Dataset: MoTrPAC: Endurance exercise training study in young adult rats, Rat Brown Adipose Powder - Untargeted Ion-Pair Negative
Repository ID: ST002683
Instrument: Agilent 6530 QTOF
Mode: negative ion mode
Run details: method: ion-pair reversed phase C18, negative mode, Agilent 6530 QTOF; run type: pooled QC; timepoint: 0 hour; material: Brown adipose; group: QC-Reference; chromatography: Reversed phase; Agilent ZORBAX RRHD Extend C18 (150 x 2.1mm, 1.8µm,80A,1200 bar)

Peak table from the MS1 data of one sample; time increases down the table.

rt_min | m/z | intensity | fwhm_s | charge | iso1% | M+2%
0.89 | 119.036 | 6.5e3 | 6 | - | - | -
0.91 | 1062.018 | 7.7e3 | 4 | - | - | -
0.91 | 1155.978 | 6.6e3 | 4 | - | - | -
0.91 | 1079.939 | 5.8e3 | 4 | - | - | -
0.91 | 805.985 | 2.7e3 | 6 | - | - | -
0.93 | 210.925 | 2.8e3 | 7 | - | - | -
0.93 | 640.950 | 2.5e3 | 37 | - | - | -
0.93 | 614.921 | 2.2e3 | 17 | - | - | -
0.94 | 536.919 | 2.6e3 | 15 | - | - | -
0.94 | 232.870 | 2.2e3 | 13 | - | - | -
0.96 | 130.944 | 3.3e3 | 18 | - | - | -
0.96 | 216.854 | 2.9e3 | 13 | - | - | -
1.01 | 478.975 | 6.6e3 | 8 | - | - | -
1.01 | 859.021 | 6.4e3 | 4 | - | - | -
1.01 | 941.019 | 5.7e3 | 4 | - | - | -
1.01 | 367.024 | 5.0e3 | 4 | - | - | -
1.03 | 1134.984 | 8.0e3 | 10 | - | - | -
1.03 | 956.999 | 7.1e3 | 5 | - | - | -
1.03 | 1019.993 | 6.6e3 | 4 | - | - | -
1.03 | 841.024 | 6.3e3 | 5 | - | - | -
1.03 | 1029.004 | 6.2e3 | 3 | - | - | -
1.03 | 1128.984 | 5.8e3 | 3 | - | - | -
1.03 | 1150.975 | 5.7e3 | 9 | - | - | -
1.03 | 1088.993 | 5.5e3 | 4 | - | - | -
1.03 | 1191.488 | 5.0e3 | 9 | - | - | -
1.03 | 1170.990 | 4.9e3 | 4 | - | - | -
1.03 | 1068.970 | 4.7e3 | 5 | - | - | -
1.03 | 1177.973 | 4.6e3 | 4 | - | - | -
1.03 | 1012.957 | 3.9e3 | 8 | - | - | -
1.03 | 1055.983 | 3.9e3 | 9 | - | - | -
1.03 | 542.952 | 3.1e3 | 6 | - | - | -
1.03 | 973.979 | 2.7e3 | 5 | - | - | -
1.03 | 804.932 | 2.7e3 | 9 | - | - | -
1.04 | 569.994 | 5.8e3 | 10 | - | - | -
1.04 | 874.006 | 5.5e3 | 6 | - | - | -
1.04 | 1050.937 | 4.7e3 | 8 | - | - | -
1.04 | 904.957 | 4.3e3 | 8 | - | - | -
1.04 | 1109.986 | 4.1e3 | 8 | - | - | -
1.04 | 636.025 | 4.1e3 | 6 | - | - | -
1.04 | 906.950 | 2.5e3 | 6 | - | - | -
1.06 | 1190.491 | 8.7e3 | 8 | 2 | 111 | -
1.06 | 1010.512 | 4.0e3 | 6 | - | - | -
1.06 | 997.987 | 2.6e3 | 5 | - | - | -
1.08 | 224.019 | 8.0e3 | 7 | - | - | -
1.08 | 969.011 | 6.9e3 | 10 | - | - | -
1.08 | 336.963 | 5.0e3 | 6 | - | - | -
1.08 | 1001.462 | 4.2e3 | 5 | - | - | -
1.08 | 740.953 | 3.6e3 | 8 | - | - | -
1.08 | 518.939 | 3.6e3 | 5 | - | - | -
1.08 | 997.048 | 3.5e3 | 5 | - | - | -
1.09 | 1108.489 | 9.1e3 | 6 | 2 | 113 | -
1.09 | 1075.478 | 9.1e3 | 6 | 1 | 48 | -
1.09 | 1026.488 | 8.8e3 | 6 | 2 | 99 | -
1.09 | 951.973 | 8.6e3 | 5 | - | - | -
1.09 | 1059.503 | 8.6e3 | 6 | - | - | -
1.09 | 935.999 | 8.6e3 | 7 | 2 | 64 | -
1.09 | 1141.501 | 8.3e3 | 8 | - | - | -
1.09 | 985.488 | 8.2e3 | 6 | 2 | 97 | -
1.09 | 238.989 | 8.0e3 | 9 | - | - | -
1.09 | 1165.464 | 7.8e3 | 5 | 2 | 105 | -
1.09 | 1182.503 | 7.8e3 | 7 | - | - | -
1.09 | 1000.961 | 7.6e3 | 8 | - | - | -
1.09 | 1018.501 | 7.4e3 | 6 | 1 | 43 | -
1.09 | 902.984 | 7.0e3 | 6 | 2 | 55 | -
1.09 | 1131.950 | 6.7e3 | 8 | 2 | 68 | -
1.09 | 735.076 | 6.5e3 | 6 | - | - | -
1.09 | 1124.464 | 6.2e3 | 5 | - | - | -
1.09 | 1040.895 | 6.2e3 | 8 | - | - | -
1.09 | 227.097 | 6.1e3 | 7 | - | - | -
1.09 | 959.959 | 5.9e3 | 5 | - | - | -
1.09 | 653.074 | 5.7e3 | 6 | - | - | -
1.09 | 1083.462 | 5.6e3 | 6 | 2 | 132 | -
1.09 | 473.099 | 5.6e3 | 6 | - | - | -
1.09 | 1042.463 | 5.6e3 | 5 | - | - | -
1.09 | 958.892 | 5.1e3 | 5 | - | - | -
1.09 | 571.074 | 5.0e3 | 5 | - | - | -
1.09 | 555.100 | 5.0e3 | 6 | - | - | -
1.09 | 1175.958 | 4.7e3 | 5 | - | - | -
1.09 | 391.098 | 4.6e3 | 6 | - | - | -
1.09 | 434.938 | 4.5e3 | 5 | - | - | -
1.09 | 780.915 | 4.5e3 | 5 | - | - | -
1.09 | 981.076 | 4.4e3 | 5 | - | - | -
1.09 | 883.104 | 4.4e3 | 5 | - | - | -
1.09 | 751.049 | 4.2e3 | 7 | - | - | -
1.09 | 887.009 | 4.0e3 | 5 | - | - | -
1.09 | 698.915 | 3.9e3 | 5 | - | - | -
1.09 | 489.073 | 3.9e3 | 5 | - | - | -
1.09 | 1079.048 | 3.8e3 | 5 | - | - | -
1.09 | 1063.076 | 3.5e3 | 5 | - | - | -
1.09 | 1002.024 | 3.3e3 | 6 | - | - | -
1.09 | 978.496 | 3.2e3 | 6 | - | - | -
1.09 | 928.512 | 2.9e3 | 5 | - | - | -
1.09 | 1050.456 | 2.8e3 | 4 | - | - | -
1.11 | 156.988 | 8.0e3 | 11 | - | - | -
1.11 | 1180.952 | 4.3e3 | 7 | - | - | -
1.13 | 487.994 | 3.9e3 | 9 | - | - | -
1.14 | 800.025 | 3.8e3 | 8 | - | - | -
1.14 | 321.116 | 3.6e3 | 5 | - | - | -
1.16 | 642.986 | 8.8e3 | 6 | - | - | -
1.16 | 1050.956 | 7.8e3 | 5 | - | - | -
1.16 | 497.058 | 7.4e3 | 5 | - | - | -
1.16 | 236.064 | 7.0e3 | 6 | - | - | -
1.16 | 806.994 | 7.0e3 | 5 | - | - | -
1.16 | 478.983 | 6.4e3 | 7 | - | - | -
1.16 | 513.024 | 5.4e3 | 11 | - | - | -
1.16 | 333.053 | 4.4e3 | 4 | - | - | -
1.16 | 1088.001 | 3.7e3 | 4 | - | - | -
1.16 | 529.033 | 3.3e3 | 5 | - | - | -
1.18 | 560.988 | 8.6e3 | 4 | - | - | -
1.18 | 981.017 | 6.7e3 | 11 | - | - | -
1.18 | 169.048 | 6.5e3 | 6 | - | - | -
1.18 | 291.006 | 6.1e3 | 5 | - | - | -
1.18 | 154.061 | 6.1e3 | 6 | - | - | -
1.18 | 982.989 | 3.8e3 | 5 | - | - | -
1.21 | 359.118 | 8.3e3 | 3 | - | - | -
1.23 | 285.112 | 4.3e3 | 3 | - | - | -
1.23 | 133.041 | 3.8e3 | 5 | - | - | -
1.23 | 107.045 | 3.7e3 | 4 | - | - | -
1.24 | 292.058 | 8.5e3 | 4 | - | - | -
1.24 | 361.138 | 8.0e3 | 4 | - | - | -
1.24 | 150.079 | 8.0e3 | 8 | - | - | -
1.24 | 410.127 | 7.6e3 | 3 | - | - | -
1.24 | 471.151 | 6.2e3 | 4 | - | - | -
1.24 | 528.107 | 6.0e3 | 5 | - | - | -
1.24 | 127.052 | 5.8e3 | 7 | - | - | -
1.24 | 345.143 | 5.0e3 | 5 | - | - | -
1.24 | 659.266 | 4.5e3 | 3 | - | - | -
1.24 | 785.203 | 3.0e3 | 4 | - | - | -
1.24 | 895.314 | 2.9e3 | 3 | - | - | -
1.24 | 407.181 | 2.6e3 | 4 | - | - | -
1.24 | 128.035 | 2.1e3 | 8 | - | - | -
1.26 | 589.092 | 8.8e3 | 5 | - | - | -
1.26 | 758.151 | 8.1e3 | 4 | 1 | 22 | -
1.26 | 1013.254 | 8.0e3 | 4 | - | - | -
1.26 | 883.167 | 7.0e3 | 5 | - | - | -
1.26 | 714.107 | 5.3e3 | 3 | - | - | -
1.26 | 1008.179 | 5.2e3 | 4 | - | - | -
1.26 | 1138.269 | 5.1e3 | 4 | - | - | -
1.26 | 653.122 | 5.0e3 | 4 | - | - | -
1.26 | 339.064 | 4.3e3 | 5 | - | - | -
1.26 | 903.151 | 4.1e3 | 3 | - | - | -
1.26 | 778.136 | 3.9e3 | 4 | 1 | 31 | -
1.26 | 846.194 | 3.2e3 | 4 | - | - | -
1.26 | 365.114 | 3.2e3 | 6 | - | - | -
1.26 | 646.048 | 3.1e3 | 4 | 1 | 26 | 33
1.26 | 765.225 | 2.8e3 | 3 | - | - | -
1.26 | 660.157 | 2.4e3 | 4 | - | - | -
1.26 | 537.001 | 2.1e3 | 4 | - | - | -
1.28 | 876.092 | 8.9e3 | 4 | - | - | -
1.28 | 521.032 | 6.4e3 | 4 | - | - | -
1.28 | 374.036 | 6.3e3 | 6 | 1 | 15 | 23
1.28 | 113.026 | 5.6e3 | 7 | - | - | -
1.28 | 616.130 | 5.3e3 | 4 | - | - | -
1.28 | 771.063 | 5.2e3 | 4 | - | - | -
1.28 | 866.158 | 4.7e3 | 4 | - | - | -
1.28 | 741.145 | 4.6e3 | 4 | - | - | -
1.28 | 411.984 | 2.8e3 | 5 | - | - | -
1.28 | 81.953 | 2.0e3 | 7 | - | - | -
1.29 | 755.136 | 9.0e3 | 4 | - | - | -
1.29 | 174.089 | 8.1e3 | 6 | - | - | -
1.29 | 637.193 | 8.0e3 | 4 | - | - | -
1.29 | 304.071 | 7.8e3 | 6 | - | - | -
1.29 | 762.208 | 5.7e3 | 4 | - | - | -
1.29 | 887.222 | 5.4e3 | 4 | - | - | -
1.29 | 108.012 | 5.1e3 | 6 | - | - | -
1.29 | 432.129 | 4.9e3 | 6 | - | - | -
1.29 | 101.025 | 4.7e3 | 8 | - | - | -
1.29 | 364.095 | 4.1e3 | 5 | - | - | -
1.29 | 71.014 | 3.9e3 | 7 | - | - | -
1.29 | 161.046 | 3.7e3 | 15 | - | - | -
1.31 | 427.127 | 7.1e3 | 3 | - | - | -
1.31 | 636.177 | 6.2e3 | 4 | - | - | -
1.31 | 511.161 | 5.5e3 | 4 | - | - | -
1.31 | 466.124 | 5.5e3 | 6 | - | - | -
1.31 | 131.082 | 4.4e3 | 6 | - | - | -
1.31 | 307.115 | 3.1e3 | 8 | - | - | -
1.31 | 354.151 | 2.6e3 | 5 | - | - | -
1.33 | 547.170 | 8.8e3 | 4 | - | - | -
1.33 | 555.156 | 6.2e3 | 4 | - | - | -
1.33 | 628.178 | 3.8e3 | 4 | 1 | 20 | -
1.33 | 327.129 | 3.4e3 | 6 | - | - | -
1.33 | 119.036 | 3.1e3 | 20 | - | - | -
1.33 | 507.150 | 2.6e3 | 5 | - | - | -
1.34 | 294.120 | 7.6e3 | 4 | - | - | -
1.34 | 277.059 | 4.1e3 | 5 | - | - | -
1.34 | 982.993 | 3.8e3 | 30 | - | - | -
1.34 | 442.191 | 2.3e3 | 4 | - | - | -
1.36 | 411.096 | 3.7e3 | 4 | - | - | -
1.38 | 341.108 | 6.2e3 | 7 | - | - | -
1.38 | 228.081 | 4.6e3 | 4 | - | - | -
1.38 | 223.082 | 3.6e3 | 4 | - | - | -
1.38 | 665.214 | 3.3e3 | 5 | 1 | 39 | -
1.38 | 263.094 | 3.0e3 | 4 | - | - | -
1.38 | 503.161 | 2.1e3 | 5 | - | - | -
1.39 | 353.156 | 2.3e3 | 5 | - | - | -
1.39 | 401.131 | 2.1e3 | 4 | - | - | -
1.41 | 168.044 | 8.5e3 | 14 | - | - | -
1.41 | 214.182 | 4.0e3 | 15 | - | - | -
1.41 | 647.165 | 2.5e3 | 4 | - | - | -
1.41 | 669.142 | 2.1e3 | 13 | - | - | -
1.43 | 173.010 | 9.0e3 | 10 | - | - | -
1.43 | 299.138 | 6.3e3 | 6 | - | - | -
1.43 | 243.065 | 5.5e3 | 5 | - | - | -
1.43 | 129.020 | 5.3e3 | 8 | - | - | -
1.43 | 292.034 | 5.2e3 | 11 | - | - | -
1.43 | 142.999 | 4.4e3 | 7 | - | - | -
1.43 | 112.988 | 4.3e3 | 8 | - | - | -
1.43 | 331.119 | 4.3e3 | 7 | - | - | -
1.43 | 444.035 | 4.1e3 | 5 | - | - | -
1.43 | 314.027 | 4.1e3 | 12 | - | - | -
1.43 | 486.079 | 3.6e3 | 4 | - | - | -
1.43 | 284.091 | 3.6e3 | 4 | - | - | -
1.43 | 260.150 | 3.4e3 | 7 | - | - | -
1.43 | 232.013 | 3.2e3 | 10 | - | - | -
1.43 | 442.075 | 3.1e3 | 7 | - | - | -
1.43 | 412.119 | 3.1e3 | 4 | - | - | -
1.43 | 649.080 | 3.0e3 | 5 | - | - | -
1.43 | 359.157 | 2.6e3 | 6 | - | - | -
1.43 | 103.041 | 2.5e3 | 8 | - | - | -
1.43 | 354.108 | 2.4e3 | 6 | - | - | -
1.43 | 477.018 | 2.2e3 | 4 | - | - | -
1.43 | 436.111 | 2.1e3 | 10 | - | - | -
1.43 | 494.121 | 2.1e3 | 9 | - | - | -
1.43 | 417.134 | 2.0e3 | 5 | - | - | -
1.44 | 255.133 | 6.9e3 | 5 | - | - | -
1.44 | 301.152 | 5.9e3 | 9 | - | - | -
1.44 | 99.010 | 4.5e3 | 7 | - | - | -
1.44 | 343.996 | 4.4e3 | 16 | - | - | -
1.44 | 374.037 | 4.0e3 | 11 | - | - | -
1.44 | 413.123 | 4.0e3 | 8 | - | - | -
1.44 | 203.093 | 3.9e3 | 9 | - | - | -
1.44 | 349.092 | 3.8e3 | 6 | - | - | -
1.44 | 355.060 | 3.8e3 | 11 | - | - | -
1.44 | 418.138 | 3.8e3 | 8 | - | - | -
1.44 | 377.042 | 3.0e3 | 11 | - | - | -
1.44 | 111.009 | 2.9e3 | 7 | - | - | -
1.44 | 431.094 | 2.6e3 | 10 | - | - | -
1.44 | 263.069 | 2.6e3 | 8 | - | - | -
1.44 | 458.038 | 2.5e3 | 12 | - | - | -
1.44 | 383.059 | 2.4e3 | 11 | - | - | -
1.44 | 337.136 | 2.2e3 | 7 | - | - | -
1.44 | 470.067 | 2.1e3 | 6 | - | - | -
1.44 | 395.013 | 2.1e3 | 9 | - | - | -
1.46 | 356.065 | 7.0e3 | 10 | 1 | 21 | -
1.46 | 226.084 | 4.3e3 | 5 | - | - | -
1.46 | 336.136 | 3.6e3 | 7 | - | - | -
1.46 | 456.040 | 3.1e3 | 10 | - | - | -
1.46 | 513.098 | 2.1e3 | 8 | - | - | -
1.46 | 443.083 | 2.0e3 | 9 | - | - | -
1.48 | 361.079 | 4.3e3 | 11 | - | - | -
1.48 | 437.065 | 2.7e3 | 12 | - | - | -
1.48 | 362.083 | 2.6e3 | 10 | - | - | -
1.49 | 450.023 | 3.1e3 | 10 | - | - | -
1.49 | 294.031 | 2.4e3 | 11 | - | - | -
1.49 | 532.026 | 2.2e3 | 9 | - | - | -
1.49 | 201.050 | 2.1e3 | 9 | - | - | -
1.51 | 614.028 | 2.2e3 | 6 | - | - | -
1.53 | 438.069 | 3.4e3 | 10 | - | - | -
1.53 | 215.034 | 2.9e3 | 21 | - | - | -
1.53 | 463.014 | 2.7e3 | 8 | - | - | -
1.53 | 538.044 | 2.1e3 | 11 | - | - | -
1.54 | 459.043 | 2.5e3 | 13 | - | - | -
1.59 | 323.079 | 5.8e3 | 8 | - | - | -
1.59 | 287.009 | 4.2e3 | 20 | - | - | -
1.61 | 222.015 | 7.7e3 | 20 | - | - | -
1.61 | 298.001 | 5.3e3 | 9 | - | - | -
1.61 | 466.014 | 4.3e3 | 6 | - | - | -
1.61 | 464.098 | 3.7e3 | 8 | - | - | -
1.61 | 239.941 | 2.4e3 | 6 | - | - | -
1.61 | 605.116 | 2.1e3 | 8 | - | - | -
1.63 | 320.076 | 7.4e3 | 19 | - | - | -
1.63 | 444.032 | 5.1e3 | 8 | - | - | -
1.63 | 281.031 | 4.2e3 | 6 | - | - | -
1.63 | 255.953 | 4.1e3 | 12 | - | - | -
1.63 | 385.014 | 2.9e3 | 7 | - | - | -
1.63 | 339.950 | 2.5e3 | 12 | - | - | -
1.63 | 501.963 | 2.2e3 | 16 | - | - | -
1.63 | 236.948 | 2.2e3 | 17 | - | - | -
1.63 | 481.986 | 2.0e3 | 14 | - | - | -
1.64 | 379.000 | 4.7e3 | 8 | 1 | 33 | -
1.64 | 337.957 | 3.6e3 | 12 | - | - | -
1.64 | 419.959 | 3.3e3 | 13 | - | - | -
1.64 | 422.965 | 3.2e3 | 10 | - | - | -
1.64 | 460.000 | 2.5e3 | 10 | - | - | -
1.64 | 541.998 | 2.4e3 | 4 | - | - | -
1.64 | 383.098 | 2.0e3 | 8 | - | - | -
1.68 | 401.986 | 6.6e3 | 12 | - | - | -
1.68 | 477.972 | 3.4e3 | 13 | - | - | -
1.68 | 243.997 | 2.2e3 | 14 | - | - | -
1.68 | 495.945 | 2.2e3 | 15 | - | - | -
1.69 | 326.002 | 4.6e3 | 20 | - | - | -
1.69 | 483.988 | 3.8e3 | 29 | - | - | -
1.69 | 395.973 | 2.2e3 | 36 | - | - | -
1.71 | 111.021 | 8.2e3 | 9 | - | - | -
1.71 | 243.064 | 3.9e3 | 8 | - | - | -
1.71 | 565.986 | 2.0e3 | 6 | - | - | -
1.76 | 393.050 | 2.4e3 | 10 | - | - | -
1.76 | 491.018 | 2.1e3 | 7 | - | - | -
1.78 | 406.010 | 5.5e3 | 9 | - | - | -
1.78 | 408.005 | 3.4e3 | 16 | - | - | -
1.78 | 311.047 | 3.4e3 | 9 | - | - | -
1.78 | 588.009 | 2.0e3 | 10 | - | - | -
1.79 | 324.006 | 4.6e3 | 9 | - | - | -
1.79 | 395.062 | 3.8e3 | 7 | - | - | -
1.79 | 394.053 | 3.4e3 | 10 | - | - | -
1.79 | 546.022 | 2.9e3 | 23 | - | - | -
1.79 | 263.986 | 2.7e3 | 9 | - | - | -
1.79 | 495.036 | 2.6e3 | 8 | - | - | -
1.79 | 577.038 | 2.2e3 | 11 | - | - | -
1.79 | 453.028 | 2.2e3 | 8 | - | - | -
1.79 | 413.035 | 2.2e3 | 8 | - | - | -
1.79 | 286.106 | 2.2e3 | 8 | - | - | -
1.79 | 401.080 | 2.1e3 | 7 | - | - | -
1.79 | 235.063 | 2.0e3 | 10 | - | - | -
1.81 | 470.040 | 7.7e3 | 10 | 1 | 21 | -
1.81 | 319.077 | 4.8e3 | 7 | - | - | -
1.81 | 552.042 | 4.3e3 | 10 | - | - | -
1.81 | 375.135 | 4.2e3 | 7 | - | - | -
1.81 | 464.017 | 4.0e3 | 24 | 1 | 29 | -
1.81 | 233.022 | 4.0e3 | 9 | - | - | -
1.81 | 295.041 | 3.8e3 | 8 | - | - | -
1.81 | 563.996 | 3.8e3 | 11 | - | - | -
1.81 | 646.002 | 3.5e3 | 8 | - | - | -
1.81 | 570.014 | 3.4e3 | 10 | - | - | -
1.81 | 477.064 | 3.3e3 | 8 | - | - | -
1.81 | 565.992 | 2.7e3 | 14 | - | - | -
1.81 | 490.009 | 2.7e3 | 12 | - | - | -
1.81 | 476.058 | 2.5e3 | 9 | - | - | -
1.81 | 634.043 | 2.2e3 | 7 | - | - | -
1.83 | 488.011 | 5.5e3 | 10 | - | - | -
1.83 | 312.050 | 4.4e3 | 8 | - | - | -
1.83 | 481.989 | 3.9e3 | 25 | - | - | -
1.83 | 559.070 | 2.8e3 | 7 | - | - | -
1.83 | 430.023 | 2.0e3 | 9 | - | - | -
1.84 | 628.023 | 2.4e3 | 10 | - | - | -
1.84 | 512.028 | 2.2e3 | 10 | - | - | -
1.84 | 523.979 | 2.1e3 | 5 | - | - | -
1.84 | 527.999 | 2.0e3 | 9 | - | - | -
1.86 | 532.930 | 2.4e3 | 7 | - | - | -
1.86 | 728.001 | 2.4e3 | 9 | - | - | -
1.89 | 146.966 | 7.7e3 | 33 | - | - | -
1.89 | 143.992 | 6.6e3 | 24 | - | - | -
1.89 | 559.971 | 3.3e3 | 33 | - | - | -
1.91 | 436.946 | 2.9e3 | 21 | - | - | -
1.91 | 370.921 | 2.7e3 | 20 | - | - | -
1.93 | 577.944 | 2.4e3 | 33 | - | - | -
1.93 | 383.980 | 2.3e3 | 18 | - | - | -
1.94 | 658.944 | 3.1e3 | 25 | - | - | -
1.94 | 534.924 | 2.8e3 | 20 | - | - | -
1.94 | 644.979 | 2.8e3 | 8 | - | - | -
1.94 | 652.927 | 2.3e3 | 19 | - | - | -
1.94 | 600.957 | 2.2e3 | 22 | - | - | -
1.94 | 518.954 | 2.2e3 | 16 | - | - | -
1.96 | 206.011 | 5.9e3 | 28 | - | - | -
1.96 | 505.001 | 4.0e3 | 17 | - | - | -
1.96 | 598.959 | 3.7e3 | 20 | - | - | -
1.96 | 512.933 | 2.3e3 | 4 | - | - | -
1.96 | 458.995 | 2.2e3 | 13 | - | - | -
1.96 | 239.948 | 2.0e3 | 18 | - | - | -
1.96 | 722.968 | 2.0e3 | 18 | - | - | -
1.98 | 223.020 | 5.0e3 | 22 | - | - | -
1.98 | 378.905 | 3.7e3 | 19 | - | - | -
1.98 | 552.887 | 3.1e3 | 14 | - | - | -
1.98 | 734.926 | 2.4e3 | 20 | - | - | -
1.98 | 594.932 | 2.3e3 | 15 | - | - | -
1.98 | 317.982 | 2.1e3 | 16 | - | - | -
1.98 | 596.943 | 2.1e3 | 10 | - | - | -
1.99 | 305.023 | 6.5e3 | 26 | - | - | -
1.99 | 416.978 | 6.1e3 | 21 | - | - | -
1.99 | 446.003 | 3.7e3 | 20 | - | - | -
1.99 | 412.936 | 3.3e3 | 26 | - | - | -
1.99 | 614.924 | 3.2e3 | 15 | - | - | -
1.99 | 560.980 | 2.6e3 | 8 | - | - | -
1.99 | 376.923 | 2.4e3 | 24 | - | - | -
1.99 | 452.918 | 2.3e3 | 15 | - | - | -
1.99 | 641.966 | 2.2e3 | 19 | - | - | -
1.99 | 472.866 | 2.1e3 | 12 | - | - | -
2.01 | 574.950 | 6.1e3 | 21 | 1 | 30 | 77
2.01 | 498.983 | 6.0e3 | 20 | - | - | -
2.01 | 562.988 | 5.7e3 | 22 | - | - | -
2.01 | 397.003 | 4.7e3 | 9 | - | - | -
2.01 | 340.995 | 4.6e3 | 21 | - | - | -
2.01 | 410.941 | 3.3e3 | 33 | - | - | -
2.01 | 231.979 | 3.0e3 | 24 | - | - | -
2.01 | 564.987 | 2.9e3 | 29 | - | - | -
2.01 | 399.985 | 2.8e3 | 20 | - | - | -
2.01 | 477.975 | 2.6e3 | 11 | - | - | -
2.01 | 450.919 | 2.5e3 | 14 | - | - | -
2.01 | 142.021 | 2.2e3 | 26 | - | - | -
2.01 | 550.956 | 2.2e3 | 26 | - | - | -
2.01 | 238.971 | 2.2e3 | 72 | - | - | -
2.01 | 528.909 | 2.1e3 | 14 | - | - | -
2.01 | 634.887 | 2.0e3 | 16 | - | - | -
2.03 | 61.989 | 6.3e3 | 32 | - | - | -
2.03 | 621.001 | 6.1e3 | 19 | - | - | -
2.03 | 434.950 | 5.2e3 | 23 | - | - | -
2.03 | 714.960 | 3.9e3 | 19 | 1 | 30 | 58
2.03 | 368.922 | 3.4e3 | 26 | - | - | -
2.03 | 478.989 | 3.1e3 | 12 | - | - | -
2.03 | 332.976 | 3.0e3 | 12 | - | - | -
